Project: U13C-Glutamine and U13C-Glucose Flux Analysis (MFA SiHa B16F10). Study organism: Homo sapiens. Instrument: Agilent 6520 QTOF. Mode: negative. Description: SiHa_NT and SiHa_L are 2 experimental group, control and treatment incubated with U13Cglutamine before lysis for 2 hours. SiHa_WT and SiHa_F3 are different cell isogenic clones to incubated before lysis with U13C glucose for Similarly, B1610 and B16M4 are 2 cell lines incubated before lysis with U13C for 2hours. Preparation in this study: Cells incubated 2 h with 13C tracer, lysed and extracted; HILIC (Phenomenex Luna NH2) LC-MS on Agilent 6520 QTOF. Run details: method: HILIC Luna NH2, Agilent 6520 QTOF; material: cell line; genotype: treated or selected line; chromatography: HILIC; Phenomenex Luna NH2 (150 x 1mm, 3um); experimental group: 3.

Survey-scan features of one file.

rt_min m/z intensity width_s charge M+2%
4.14 228.205 2.4e3 29 - -
4.14 515.309 2.2e3 27 1 -
4.14 229.206 1.4e3 28 - -
4.15 804.568 2.6e3 41 - -
4.15 507.274 2.5e3 25 1 -
4.15 847.603 2.4e3 17 - -
4.15 767.550 1.5e3 43 - -
4.15 567.212 1.4e3 30 - -
4.15 447.139 1.3e3 9 - -
4.15 186.080 1.1e3 30 - -
4.15 403.136 1.1e3 18 - -
4.15 222.051 1.0e3 17 - -
4.17 855.504 3.6e3 20 1 -
4.17 290.045 1.8e3 39 - -
4.17 371.153 1.8e3 16 - -
4.17 199.078 1.2e3 7 - -
4.17 347.081 1.2e3 18 - -
4.17 901.553 1.1e3 25 1 -
4.19 380.154 3.7e3 37 - -
4.19 712.491 3.0e3 29 - -
4.19 239.078 2.9e3 17 - -
4.19 93.035 2.0e3 120 - -
4.19 182.074 1.7e3 33 - -
4.19 433.146 1.5e3 38 - -
4.19 819.552 1.1e3 4 - -
4.19 389.127 1.1e3 18 - -
4.20 910.554 2.3e3 23 - -
4.20 369.125 2.0e3 11 - -
4.20 848.600 1.9e3 10 - -
4.20 475.134 1.6e3 54 - -
4.20 407.159 1.5e3 9 - -
4.20 572.216 1.4e3 25 - -
4.20 913.569 1.3e3 26 - -
4.22 909.554 2.4e3 24 - -
4.22 573.215 1.9e3 26 - -
4.22 91.032 1.7e3 48 - -
4.22 284.160 1.2e3 11 - -
4.22 817.555 1.2e3 16 - -
4.24 1041.040 2.2e3 19 - -
4.24 117.037 2.0e3 57 - -
